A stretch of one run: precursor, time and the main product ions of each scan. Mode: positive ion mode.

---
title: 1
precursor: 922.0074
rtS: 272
productMz: [104.107, 184.075, 476.296, 488.280, 504.261, 515.239, 517.273, 527.322, 552.299, 560.230, 565.954, 568.261, 574.279, 575.292, 576.262, 576.336, 590.228, 684.700, 716.830, 922.016]
RelativeIntensity: [4, 11, 4, 5, 6, 5, 5, 4, 6, 8, 4, 4, 10, 5, 10, 4, 5, 4, 4, 100]

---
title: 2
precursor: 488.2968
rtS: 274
productMz: [141.023, 173.931, 184.071, 295.173, 309.157, 413.259, 414.267, 430.295, 470.290, 471.267, 471.316, 472.225, 488.290]
RelativeIntensity: [4, 5, 18, 4, 4, 17, 4, 11, 20, 8, 6, 4, 100]

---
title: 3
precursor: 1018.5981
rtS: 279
productMz: [201.162, 208.061, 339.267, 340.270, 462.266, 463.263, 464.282, 465.284, 466.283, 467.285, 480.273, 482.291, 483.291, 484.291, 486.267, 487.275, 498.292, 500.306, 504.273, 505.274, 520.273, 521.273, 522.285, 523.291, 524.284, 544.269, 965.508, 966.516]
RelativeIntensity: [1, 1, 2, 1, 8, 3, 100, 27, 9, 2, 2, 16, 4, 2, 10, 3, 2, 3, 13, 3, 7, 2, 46, 12, 3, 5, 4, 2]

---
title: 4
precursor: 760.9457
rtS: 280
productMz: [148.008, 161.138, 184.076, 201.165, 208.060, 339.269, 462.261, 464.173, 464.281, 465.285, 466.226, 466.273, 467.291, 480.281, 482.291, 483.304, 484.288, 486.260, 487.266, 488.262, 500.304, 504.204, 504.277, 505.279, 506.278, 522.284, 523.291, 524.279]
RelativeIntensity: [3, 2, 3, 2, 3, 4, 2, 3, 100, 30, 2, 10, 2, 2, 19, 4, 2, 24, 6, 3, 3, 4, 26, 7, 3, 56, 15, 6]

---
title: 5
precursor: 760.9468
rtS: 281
productMz: [148.008, 184.070, 201.156, 208.069, 302.139, 339.269, 464.281, 465.144, 465.287, 466.280, 467.294, 482.289, 483.298, 486.266, 487.262, 488.253, 500.302, 501.301, 504.279, 505.279, 506.279, 520.256, 522.181, 522.286, 523.212, 523.295, 524.234, 524.284]
RelativeIntensity: [3, 4, 2, 1, 1, 5, 100, 1, 28, 7, 2, 11, 5, 17, 8, 2, 3, 1, 22, 9, 3, 1, 4, 54, 2, 17, 1, 5]

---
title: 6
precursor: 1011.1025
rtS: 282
productMz: [462.273, 464.282, 465.287, 466.235, 466.278, 466.295, 467.277, 480.276, 482.293, 483.299, 484.286, 496.259, 496.287, 498.285, 500.303, 501.303, 504.256, 504.288, 505.281, 516.302, 520.271, 522.136, 522.286, 523.286, 524.289, 999.596, 1000.602, 1001.624]
RelativeIntensity: [7, 100, 27, 5, 8, 10, 5, 7, 44, 15, 4, 3, 3, 6, 13, 8, 8, 6, 4, 4, 4, 3, 86, 18, 8, 7, 4, 3]

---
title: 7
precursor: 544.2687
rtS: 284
productMz: [145.104, 163.100, 184.060, 184.076, 185.138, 199.153, 219.145, 232.182, 236.085, 295.244, 321.247, 327.135, 413.201, 413.285, 414.287, 443.309, 444.334, 461.327, 462.329, 490.299, 504.213, 520.245, 526.263, 537.737, 538.256, 541.255, 542.245, 544.267]
RelativeIntensity: [2, 2, 5, 6, 2, 2, 2, 2, 2, 2, 2, 2, 1, 2, 2, 4, 2, 5, 4, 3, 2, 2, 4, 2, 3, 2, 8, 100]

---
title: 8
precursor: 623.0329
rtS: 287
productMz: [269.931, 287.945, 289.943, 290.928, 291.940, 311.950, 331.956, 333.953, 351.958, 353.957, 354.941, 373.955, 393.969, 395.968, 411.973, 413.976, 415.973, 416.956, 455.984, 457.982, 475.994, 477.987, 478.983, 540.006, 541.012, 558.016, 559.026, 623.032]
RelativeIntensity: [4, 5, 8, 5, 6, 4, 16, 4, 11, 6, 4, 4, 27, 6, 4, 16, 14, 4, 16, 6, 21, 38, 5, 100, 15, 31, 5, 92]

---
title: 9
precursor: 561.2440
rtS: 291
productMz: [142.914, 142.939, 146.981, 149.133, 184.038, 184.075, 185.067, 186.142, 201.170, 213.166, 215.184, 255.207, 293.222, 335.252, 375.236, 376.253, 377.216, 379.296, 423.288, 424.293, 441.305, 442.295, 463.240, 467.325, 479.976, 499.239, 559.246, 561.246]
RelativeIntensity: [4, 15, 5, 4, 4, 13, 5, 3, 4, 3, 4, 5, 3, 4, 6, 7, 4, 4, 3, 5, 14, 4, 5, 6, 3, 9, 9, 100]

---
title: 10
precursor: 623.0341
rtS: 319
productMz: [184.069, 269.940, 287.948, 289.944, 290.936, 291.938, 292.921, 309.950, 331.952, 333.948, 351.959, 353.961, 393.969, 395.967, 411.983, 413.977, 415.971, 455.984, 457.981, 475.990, 476.990, 477.988, 478.991, 540.007, 541.006, 558.017, 559.015, 623.033]
RelativeIntensity: [4, 4, 4, 7, 4, 3, 4, 3, 10, 4, 8, 6, 20, 5, 4, 12, 15, 19, 7, 22, 3, 35, 5, 91, 12, 32, 3, 100]

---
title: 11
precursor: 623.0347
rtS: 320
productMz: [184.074, 269.934, 287.945, 289.934, 290.921, 291.939, 309.948, 311.952, 329.957, 331.953, 333.944, 351.960, 352.946, 353.953, 391.979, 393.971, 395.958, 413.978, 415.974, 455.989, 457.976, 475.995, 477.988, 478.984, 540.005, 541.008, 558.019, 623.034]
RelativeIntensity: [6, 5, 8, 6, 4, 5, 4, 4, 6, 14, 5, 11, 4, 6, 5, 24, 7, 14, 15, 20, 5, 23, 44, 6, 100, 16, 31, 87]

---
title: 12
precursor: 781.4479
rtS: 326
productMz: [135.001, 140.058, 177.106, 184.068, 185.069, 261.115, 301.148, 331.225, 337.141, 363.209, 364.245, 365.164, 365.224, 367.242, 368.233, 413.266, 437.191, 438.076, 438.194, 439.149, 439.195, 440.189, 442.375, 545.269, 561.269, 733.280]
RelativeIntensity: [1, 2, 1, 14, 2, 1, 1, 1, 2, 4, 2, 1, 5, 12, 2, 1, 100, 2, 30, 3, 4, 2, 2, 1, 2, 1]

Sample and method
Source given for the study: animalia
Mass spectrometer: maXis
Preparation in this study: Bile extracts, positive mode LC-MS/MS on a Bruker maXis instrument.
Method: positive mode LC-MS/MS, maXis
Material: bile
Title: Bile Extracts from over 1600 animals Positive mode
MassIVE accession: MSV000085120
